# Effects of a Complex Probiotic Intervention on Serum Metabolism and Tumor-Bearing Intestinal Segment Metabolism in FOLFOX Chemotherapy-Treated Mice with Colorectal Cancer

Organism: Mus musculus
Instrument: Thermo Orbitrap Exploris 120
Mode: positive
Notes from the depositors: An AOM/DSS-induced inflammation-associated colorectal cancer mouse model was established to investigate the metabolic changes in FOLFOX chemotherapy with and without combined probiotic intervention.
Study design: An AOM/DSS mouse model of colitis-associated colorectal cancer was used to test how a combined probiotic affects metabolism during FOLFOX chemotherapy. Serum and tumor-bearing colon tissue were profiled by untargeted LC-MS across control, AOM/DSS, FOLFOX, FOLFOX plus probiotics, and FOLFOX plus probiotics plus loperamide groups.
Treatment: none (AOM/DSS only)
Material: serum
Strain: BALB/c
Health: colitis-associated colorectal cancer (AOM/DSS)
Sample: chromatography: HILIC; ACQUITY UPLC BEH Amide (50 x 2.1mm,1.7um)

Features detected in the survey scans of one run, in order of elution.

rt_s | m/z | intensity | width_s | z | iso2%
145 | 146.060 | 1.8e5 | 6 | - | -
145 | 161.071 | 1.6e5 | 7 | - | -
145 | 156.068 | 1.6e5 | 5 | - | -
145 | 104.992 | 1.4e5 | 18 | - | -
145 | 171.055 | 1.3e5 | 6 | - | -
145 | 204.088 | 1.2e5 | 8 | - | -
145 | 154.061 | 1.0e5 | 4 | - | -
145 | 85.029 | 8.2e4 | 5 | - | -
146 | 192.113 | 2.7e6 | 6 | 1 | -
146 | 374.254 | 1.9e6 | 4 | 1 | -
146 | 191.095 | 6.6e5 | 4 | - | -
146 | 345.135 | 4.4e5 | 6 | 1 | -
146 | 184.073 | 4.2e5 | 12 | - | -
146 | 174.068 | 2.6e5 | 4 | - | -
146 | 326.146 | 2.5e5 | 4 | - | -
146 | 330.228 | 2.2e5 | 3 | - | -
146 | 388.216 | 1.4e5 | 4 | - | -
146 | 616.346 | 1.3e5 | 2 | - | -
146 | 356.243 | 8.7e4 | 4 | - | -
146 | 138.077 | 8.4e4 | 29 | - | -
146 | 268.152 | 8.0e4 | 4 | - | -
146 | 118.065 | 8.0e4 | 4 | - | -
147 | 319.165 | 1.9e6 | 3 | - | -
147 | 146.118 | 1.2e6 | 4 | - | -
147 | 259.069 | 2.1e5 | 12 | - | -
147 | 144.113 | 2.0e5 | 15 | - | -
147 | 100.112 | 1.7e5 | 11 | - | -
147 | 158.154 | 1.6e5 | 21 | - | -
147 | 155.129 | 1.2e5 | 32 | - | -
147 | 179.118 | 1.1e5 | 33 | - | -
147 | 344.151 | 1.1e5 | 9 | - | -
147 | 221.092 | 6.3e4 | 4 | - | -
147 | 603.294 | 2.0e6 | 2 | 1 | -
147 | 638.331 | 1.9e6 | 2 | - | -
147 | 643.286 | 1.2e6 | 2 | - | -
147 | 263.103 | 2.2e5 | 3 | 1 | -
147 | 362.161 | 2.2e5 | 9 | - | -
147 | 645.303 | 2.1e5 | 3 | - | -
147 | 263.176 | 2.0e5 | 9 | - | -
147 | 238.093 | 2.0e5 | 4 | - | -
147 | 288.253 | 1.5e5 | 4 | - | -
147 | 386.200 | 1.4e5 | 3 | - | -
147 | 185.092 | 1.1e5 | 4 | - | -
147 | 187.097 | 9.6e4 | 5 | - | -
147 | 160.097 | 9.5e4 | 3 | - | -
147 | 217.108 | 8.9e4 | 10 | - | -
147 | 94.065 | 7.5e4 | 5 | - | -
147 | 225.207 | 7.3e4 | 31 | - | -
147 | 276.050 | 6.5e4 | 3 | - | -
147 | 200.081 | 6.3e4 | 3 | - | -
148 | 266.139 | 8.5e5 | 3 | - | -
148 | 166.086 | 2.9e5 | 4 | - | -
148 | 363.291 | 1.9e5 | 2 | - | -
148 | 477.275 | 1.4e5 | 4 | - | -
148 | 199.108 | 7.2e4 | 29 | - | -
148 | 478.198 | 7.0e4 | 11 | - | -
149 | 304.212 | 1.1e6 | 3 | - | -
149 | 90.091 | 3.9e5 | 33 | - | -
149 | 372.238 | 3.7e5 | 3 | - | -
149 | 301.212 | 3.3e5 | 3 | - | -
149 | 204.123 | 1.9e5 | 4 | - | -
149 | 170.129 | 1.5e5 | 15 | - | -
149 | 144.102 | 1.5e5 | 7 | - | -
149 | 364.177 | 1.0e5 | 3 | - | -
149 | 115.087 | 8.6e4 | 15 | - | -
149 | 328.212 | 8.2e4 | 3 | - | -
149 | 169.037 | 7.7e4 | 27 | - | -
149 | 141.139 | 6.7e4 | 22 | - | -
150 | 152.079 | 3.1e5 | 10 | - | -
150 | 431.098 | 2.5e5 | 3 | - | -
150 | 144.982 | 2.0e5 | 18 | - | -
150 | 187.048 | 2.2e5 | 17 | - | -
150 | 146.980 | 9.7e4 | 15 | - | -
150 | 203.022 | 8.7e4 | 14 | - | -
150 | 311.208 | 7.8e4 | 11 | - | -
151 | 132.102 | 2.4e6 | 4 | 1 | -
151 | 300.181 | 2.8e5 | 3 | - | -
152 | 227.086 | 2.1e6 | 3 | - | -
152 | 243.060 | 1.8e6 | 4 | - | -
152 | 627.294 | 9.3e5 | 3 | - | -
152 | 645.301 | 5.4e5 | 4 | - | -
152 | 112.059 | 4.0e5 | 29 | - | -
152 | 98.071 | 3.8e5 | 11 | - | -
152 | 136.062 | 1.6e5 | 32 | - | -
152 | 142.086 | 1.4e5 | 9 | - | -
152 | 130.050 | 1.4e5 | 6 | - | -
152 | 148.039 | 1.3e5 | 32 | - | -
152 | 344.140 | 9.7e4 | 4 | - | -
152 | 103.087 | 8.6e4 | 29 | - | -
152 | 280.163 | 8.0e4 | 18 | - | -
153 | 659.259 | 2.5e6 | 3 | 1 | -
153 | 70.065 | 2.4e6 | 33 | 1 | -
153 | 361.274 | 2.2e6 | 3 | 1 | -
153 | 220.108 | 2.1e6 | 5 | 1 | -
153 | 191.085 | 1.6e6 | 3 | 1 | -
153 | 113.071 | 1.4e6 | 33 | 1 | -
153 | 302.196 | 1.1e6 | 4 | 1 | -
153 | 563.337 | 1.1e6 | 3 | - | -
153 | 244.154 | 8.7e5 | 4 | 1 | -
153 | 585.283 | 7.0e5 | 3 | - | -
153 | 203.082 | 6.3e5 | 6 | - | -
153 | 665.268 | 6.3e5 | 3 | - | -
153 | 681.242 | 6.2e5 | 3 | - | -
153 | 165.066 | 5.4e5 | 24 | 1 | -
153 | 122.081 | 4.1e5 | 9 | - | -
153 | 218.092 | 3.7e5 | 10 | - | -
153 | 102.091 | 2.7e5 | 35 | - | -
153 | 246.134 | 2.6e5 | 10 | - | -
153 | 237.098 | 2.5e5 | 5 | - | -
153 | 349.166 | 1.2e5 | 3 | - | -
153 | 180.978 | 1.2e5 | 15 | - | -
153 | 806.570 | 1.2e5 | 3 | - | -
153 | 268.130 | 1.2e5 | 4 | - | -
153 | 174.079 | 1.2e5 | 8 | - | -
153 | 580.357 | 1.1e5 | 4 | - | -
153 | 203.093 | 1.0e5 | 20 | - | -
153 | 216.123 | 1.0e5 | 5 | - | -
153 | 139.061 | 9.9e4 | 31 | - | -
153 | 346.166 | 9.9e4 | 3 | - | -
153 | 205.061 | 9.8e4 | 5 | - | -
153 | 141.077 | 9.3e4 | 9 | - | -
153 | 124.051 | 8.1e4 | 10 | - | -
153 | 232.118 | 8.1e4 | 21 | - | -
153 | 82.053 | 7.8e4 | 30 | - | -
153 | 105.066 | 7.7e4 | 11 | - | -
153 | 141.102 | 7.7e4 | 29 | - | -
153 | 209.129 | 6.7e4 | 3 | - | -
153 | 234.087 | 6.6e4 | 12 | - | -
153 | 583.325 | 1.8e6 | 3 | - | -
153 | 601.336 | 1.0e6 | 2 | - | -
153 | 256.097 | 3.2e5 | 3 | 1 | -
153 | 89.071 | 2.6e5 | 13 | - | -
153 | 84.081 | 2.3e5 | 18 | - | -
153 | 238.165 | 1.8e5 | 3 | - | -
153 | 104.071 | 1.8e5 | 33 | - | -
153 | 360.184 | 1.6e5 | 3 | - | -
153 | 282.145 | 1.4e5 | 3 | - | -
153 | 254.150 | 9.0e4 | 3 | - | -
153 | 106.086 | 7.8e4 | 11 | - | -
153 | 198.124 | 7.7e4 | 28 | - | -
153 | 169.097 | 6.9e4 | 21 | - | -
153 | 216.134 | 6.4e4 | 12 | - | -
154 | 74.071 | 1.1e6 | 3 | - | -
154 | 89.035 | 7.2e5 | 7 | - | -
154 | 127.098 | 5.9e5 | 12 | 1 | -
154 | 217.097 | 3.8e5 | 4 | - | -
154 | 129.102 | 2.4e5 | 10 | - | -
154 | 231.091 | 8.3e4 | 6 | - | -
154 | 182.081 | 7.0e4 | 3 | - | -
155 | 158.118 | 3.3e6 | 3 | 1 | -
155 | 597.304 | 2.5e6 | 3 | 1 | -
155 | 140.002 | 1.7e6 | 17 | - | -
155 | 192.102 | 1.6e6 | 3 | 1 | -
155 | 619.286 | 8.7e5 | 3 | - | -
155 | 762.383 | 6.0e5 | 2 | - | -
155 | 107.049 | 4.4e5 | 34 | - | -
155 | 337.274 | 3.5e5 | 2 | - | -
155 | 193.097 | 2.3e5 | 6 | - | -
155 | 194.139 | 2.0e5 | 3 | - | -
155 | 191.105 | 1.7e5 | 6 | - | -
155 | 156.077 | 1.4e5 | 6 | - | -
155 | 112.062 | 1.3e5 | 6 | - | -
155 | 189.160 | 9.3e4 | 6 | - | -
155 | 200.128 | 9.2e4 | 4 | - | -
155 | 162.055 | 8.6e4 | 12 | - | -
155 | 121.065 | 8.5e4 | 7 | - | -
156 | 345.087 | 2.1e6 | 3 | 1 | -
156 | 277.089 | 1.9e6 | 3 | - | -
156 | 191.081 | 1.2e6 | 4 | 1 | -
156 | 293.063 | 1.2e6 | 3 | - | -
156 | 175.119 | 8.4e5 | 4 | - | -
156 | 555.293 | 5.7e5 | 2 | - | -
156 | 369.112 | 4.6e5 | 2 | - | -
156 | 264.054 | 4.5e5 | 3 | 1 | -
156 | 103.054 | 4.2e5 | 3 | - | -
156 | 176.071 | 3.5e5 | 6 | - | -
156 | 210.050 | 3.5e5 | 3 | - | -
156 | 254.136 | 3.2e5 | 3 | - | -
156 | 173.081 | 3.1e5 | 3 | - | -
156 | 149.060 | 2.3e5 | 3 | - | -
156 | 375.099 | 2.2e5 | 3 | - | -
156 | 245.060 | 2.1e5 | 3 | - | -
156 | 229.038 | 1.9e5 | 3 | - | -
156 | 131.049 | 1.9e5 | 3 | - | -
156 | 85.027 | 1.9e5 | 3 | - | -
156 | 260.053 | 1.7e5 | 3 | - | -
156 | 286.036 | 1.7e5 | 3 | - | -
156 | 248.077 | 1.6e5 | 3 | - | -
156 | 256.118 | 1.5e5 | 2 | - | -
156 | 359.125 | 1.3e5 | 5 | - | -
156 | 289.011 | 1.2e5 | 2 | - | -
156 | 226.024 | 1.1e5 | 3 | - | -
156 | 71.048 | 9.5e4 | 4 | - | -
156 | 270.111 | 9.3e4 | 3 | - | -
156 | 402.098 | 8.8e4 | 4 | - | -
156 | 111.016 | 8.4e4 | 3 | - | -
156 | 446.136 | 8.4e4 | 6 | - | -
156 | 213.064 | 2.2e5 | 3 | - | -
156 | 171.113 | 1.9e5 | 9 | - | -
156 | 282.027 | 1.4e5 | 3 | - | -
157 | 261.217 | 3.2e5 | 3 | - | -
157 | 408.123 | 1.8e5 | 3 | - | -
157 | 333.171 | 1.7e5 | 3 | - | -
157 | 316.145 | 1.2e5 | 3 | - | -
157 | 113.163 | 1.1e5 | 6 | - | -
158 | 270.202 | 1.7e6 | 3 | - | -
158 | 243.183 | 1.4e6 | 3 | - | -
158 | 243.053 | 8.9e5 | 3 | - | -
158 | 146.060 | 4.8e5 | 3 | - | -
158 | 170.060 | 4.7e5 | 3 | - | -
158 | 245.180 | 4.1e5 | 3 | - | -
158 | 249.061 | 3.0e5 | 3 | - | -
158 | 335.128 | 2.9e5 | 4 | 1 | -
158 | 374.139 | 1.9e5 | 3 | - | -
158 | 227.079 | 1.8e5 | 3 | - | -
158 | 265.035 | 1.2e5 | 3 | - | -
158 | 303.065 | 9.9e4 | 5 | - | -
158 | 284.071 | 8.0e4 | 3 | - | -
158 | 226.091 | 7.0e4 | 8 | - | -
158 | 144.081 | 6.6e4 | 6 | - | -
158 | 159.092 | 6.5e4 | 6 | - | -
158 | 235.201 | 7.4e5 | 3 | - | -
158 | 198.974 | 4.9e5 | 3 | - | -
158 | 207.207 | 2.7e5 | 3 | - | -
158 | 132.095 | 2.4e5 | 3 | - | -
158 | 342.170 | 2.2e5 | 3 | - | -
158 | 345.189 | 1.8e5 | 3 | - | -
158 | 248.043 | 1.7e5 | 3 | - | -
158 | 214.948 | 1.3e5 | 3 | - | -
158 | 590.345 | 1.2e5 | 4 | - | -
158 | 248.081 | 1.0e5 | 3 | - | -
158 | 577.111 | 1.0e5 | 3 | - | -
158 | 423.108 | 9.4e4 | 3 | - | -
158 | 450.262 | 9.2e4 | 6 | - | -
158 | 232.103 | 9.0e4 | 3 | - | -
158 | 255.120 | 8.7e4 | 10 | - | -
158 | 611.186 | 8.7e4 | 39 | - | -
158 | 481.232 | 8.6e4 | 8 | - | -
158 | 505.233 | 7.6e4 | 3 | - | -
158 | 500.277 | 6.3e4 | 8 | - | -
159 | 459.251 | 4.4e5 | 7 | 1 | -
159 | 155.010 | 3.2e5 | 3 | - | -
159 | 167.048 | 2.1e5 | 10 | - | -
159 | 242.100 | 1.9e5 | 5 | - | -
159 | 612.182 | 8.5e4 | 10 | - | -
159 | 250.038 | 8.1e4 | 5 | - | -
159 | 474.261 | 7.4e4 | 4 | - | -
159 | 251.062 | 6.3e4 | 3 | - | -
160 | 247.201 | 2.4e6 | 3 | 1 | -
160 | 133.105 | 1.7e6 | 3 | - | -
160 | 230.242 | 1.7e6 | 3 | 1 | -
160 | 220.118 | 1.4e6 | 3 | 1 | -
160 | 222.183 | 2.9e5 | 3 | - | -
160 | 200.077 | 1.8e5 | 3 | - | -
160 | 476.277 | 1.8e5 | 9 | 1 | -
160 | 192.065 | 1.2e5 | 5 | - | -
160 | 147.117 | 1.1e5 | 8 | - | -
160 | 184.097 | 8.8e4 | 3 | - | -
160 | 483.250 | 7.3e4 | 8 | - | -
160 | 273.121 | 2.8e6 | 3 | 1 | -
160 | 266.203 | 1.7e6 | 3 | 1 | -
160 | 244.222 | 1.5e6 | 3 | 1 | -
160 | 261.181 | 1.5e6 | 3 | - | -
160 | 283.163 | 8.1e5 | 3 | - | -
160 | 216.054 | 6.3e5 | 3 | - | -
160 | 104.114 | 4.9e5 | 5 | 1 | -
160 | 209.092 | 3.0e5 | 6 | 1 | -
160 | 441.240 | 1.3e5 | 8 | - | -
160 | 233.089 | 9.0e4 | 6 | - | -
160 | 126.136 | 6.5e4 | 3 | - | -
160 | 246.182 | 6.3e4 | 4 | - | -
161 | 338.150 | 6.0e5 | 3 | 1 | -
161 | 148.114 | 4.3e5 | 10 | - | -
161 | 247.176 | 3.7e5 | 3 | - | -
161 | 149.124 | 2.5e5 | 3 | - | -
161 | 452.277 | 2.3e5 | 8 | 1 | -
161 | 202.155 | 2.1e5 | 4 | - | -
161 | 292.198 | 1.9e5 | 4 | - | -
161 | 165.098 | 1.7e5 | 3 | - | -
161 | 234.127 | 1.6e5 | 3 | - | -
161 | 182.058 | 1.3e5 | 3 | - | -
161 | 307.122 | 1.1e5 | 3 | - | -
161 | 337.187 | 1.1e5 | 4 | - | -
162 | 417.240 | 3.5e5 | 8 | 1 | -
162 | 435.251 | 2.7e5 | 8 | 1 | -
162 | 307.176 | 8.4e4 | 3 | - | -
162 | 176.139 | 8.2e5 | 6 | 1 | -
162 | 177.134 | 4.9e5 | 4 | - | -
162 | 244.177 | 2.5e5 | 4 | - | -
162 | 393.240 | 1.4e5 | 8 | - | -
162 | 273.135 | 1.0e5 | 3 | - | -
162 | 206.150 | 9.7e4 | 7 | - | -
162 | 104.992 | 8.9e4 | 7 | - | -
163 | 456.332 | 3.4e6 | 2 | 1 | -
163 | 202.119 | 1.3e6 | 6 | 1 | -
163 | 181.028 | 1.2e6 | 10 | - | -
163 | 213.063 | 3.7e5 | 6 | - | -
163 | 229.037 | 2.7e5 | 6 | - | -
163 | 199.999 | 1.9e5 | 18 | - | -
163 | 180.978 | 1.7e5 | 8 | - | -
163 | 85.076 | 1.6e5 | 20 | - | -
163 | 86.092 | 1.1e5 | 3 | - | -
163 | 159.113 | 9.8e4 | 12 | - | -
163 | 182.075 | 6.5e4 | 4 | - | -
164 | 178.086 | 1.9e6 | 3 | 1 | -
164 | 158.081 | 5.1e5 | 3 | - | -
164 | 223.084 | 4.3e5 | 6 | - | -
164 | 116.107 | 3.6e5 | 4 | - | -
164 | 342.170 | 3.4e5 | 3 | - | -
164 | 301.143 | 1.9e5 | 3 | - | -
164 | 86.099 | 1.9e5 | 3 | - | -
164 | 125.071 | 1.6e5 | 21 | - | -
164 | 131.081 | 1.5e5 | 6 | - | -
164 | 252.052 | 1.5e5 | 4 | - | -
164 | 349.166 | 1.4e5 | 6 | - | -
164 | 271.096 | 1.3e5 | 10 | - | -
164 | 252.102 | 1.3e5 | 4 | - | -
164 | 200.997 | 1.3e5 | 10 | - | -
164 | 176.066 | 1.3e5 | 6 | - | -
164 | 566.345 | 1.3e5 | 8 | - | -
164 | 199.101 | 1.1e5 | 8 | - | -
164 | 236.074 | 1.1e5 | 4 | - | -
164 | 457.233 | 1.0e5 | 13 | - | -
164 | 192.089 | 9.2e4 | 6 | - | -
164 | 337.142 | 9.1e4 | 4 | - | -
164 | 367.140 | 7.5e4 | 3 | - | -
164 | 70.029 | 6.4e4 | 5 | - | -
164 | 140.002 | 2.6e6 | 14 | 1 | -
164 | 130.086 | 2.1e6 | 8 | 1 | 20
164 | 87.100 | 1.5e6 | 4 | - | -
164 | 72.081 | 1.2e6 | 5 | - | -
164 | 230.070 | 5.8e5 | 4 | - | -
164 | 98.975 | 4.8e5 | 17 | - | -
164 | 223.108 | 4.0e5 | 4 | - | -
164 | 142.035 | 3.4e5 | 16 | - | -
164 | 394.115 | 3.1e5 | 3 | - | -
164 | 193.097 | 2.8e5 | 8 | - | -
164 | 124.024 | 2.3e5 | 16 | - | -
164 | 158.129 | 2.3e5 | 16 | - | -
164 | 214.092 | 2.3e5 | 5 | - | -
164 | 86.100 | 1.9e5 | 5 | - | -
164 | 220.134 | 1.6e5 | 3 | - | -
164 | 116.986 | 1.4e5 | 12 | - | -
164 | 158.972 | 1.3e5 | 14 | - | -
164 | 260.053 | 1.2e5 | 4 | - | -
164 | 169.076 | 1.1e5 | 11 | - | -
164 | 228.196 | 1.0e5 | 6 | - | -
164 | 80.049 | 9.8e4 | 4 | - | -
164 | 229.086 | 7.4e4 | 3 | - | -
165 | 165.051 | 8.6e5 | 16 | - | -
165 | 152.071 | 8.2e5 | 4 | - | -
165 | 158.012 | 6.8e5 | 17 | - | -
165 | 199.001 | 3.4e5 | 23 | - | -
165 | 533.152 | 2.9e5 | 3 | - | -
165 | 411.050 | 2.9e5 | 3 | - | -
165 | 152.079 | 2.5e5 | 5 | - | -
165 | 268.129 | 2.2e5 | 3 | - | -
165 | 206.093 | 1.0e5 | 10 | - | -
165 | 166.051 | 9.8e4 | 8 | - | -
165 | 149.071 | 7.3e4 | 7 | - | -
165 | 166.097 | 7.3e4 | 6 | - | -
166 | 191.105 | 1.4e6 | 6 | 1 | -
166 | 276.181 | 1.3e6 | 3 | - | -
166 | 74.096 | 9.6e5 | 20 | - | -
166 | 117.048 | 9.1e5 | 8 | - | -
166 | 108.056 | 7.3e5 | 12 | - | -
166 | 150.112 | 6.1e5 | 3 | - | -
166 | 114.066 | 5.8e5 | 19 | - | -
166 | 83.060 | 5.8e5 | 20 | - | -
166 | 113.071 | 5.2e5 | 11 | - | -
166 | 176.071 | 4.4e5 | 8 | - | -
166 | 165.066 | 4.0e5 | 18 | - | -
166 | 365.047 | 3.2e5 | 3 | - | -
166 | 175.086 | 3.0e5 | 12 | - | -
166 | 97.076 | 2.3e5 | 20 | - | -
166 | 427.024 | 2.0e5 | 3 | - | -
166 | 97.040 | 1.8e5 | 15 | - | -
166 | 192.113 | 1.7e5 | 8 | - | -
166 | 128.082 | 1.5e5 | 18 | - | -
166 | 81.045 | 1.4e5 | 19 | - | -
166 | 187.048 | 1.2e5 | 9 | - | -
166 | 136.062 | 1.2e5 | 18 | - | -
166 | 323.000 | 1.1e5 | 6 | - | -
166 | 170.129 | 1.0e5 | 10 | - | -
166 | 243.984 | 1.0e5 | 3 | - | -
166 | 150.064 | 1.0e5 | 5 | - | -
166 | 75.055 | 9.1e4 | 8 | - | -
166 | 157.975 | 9.0e4 | 15 | - | -
166 | 148.039 | 8.4e4 | 7 | - | -
166 | 143.081 | 7.1e4 | 6 | - | -
166 | 182.081 | 6.6e4 | 9 | - | -
167 | 191.082 | 2.9e6 | 6 | 1 | -
167 | 253.116 | 1.8e6 | 3 | - | -
167 | 161.071 | 1.4e6 | 4 | - | -
167 | 70.065 | 1.0e6 | 15 | 1 | -
167 | 89.071 | 8.0e5 | 11 | - | -
167 | 269.090 | 6.8e5 | 3 | - | -
167 | 174.079 | 5.6e5 | 6 | - | -
167 | 231.134 | 5.6e5 | 3 | - | -
167 | 221.042 | 4.3e5 | 5 | - | -
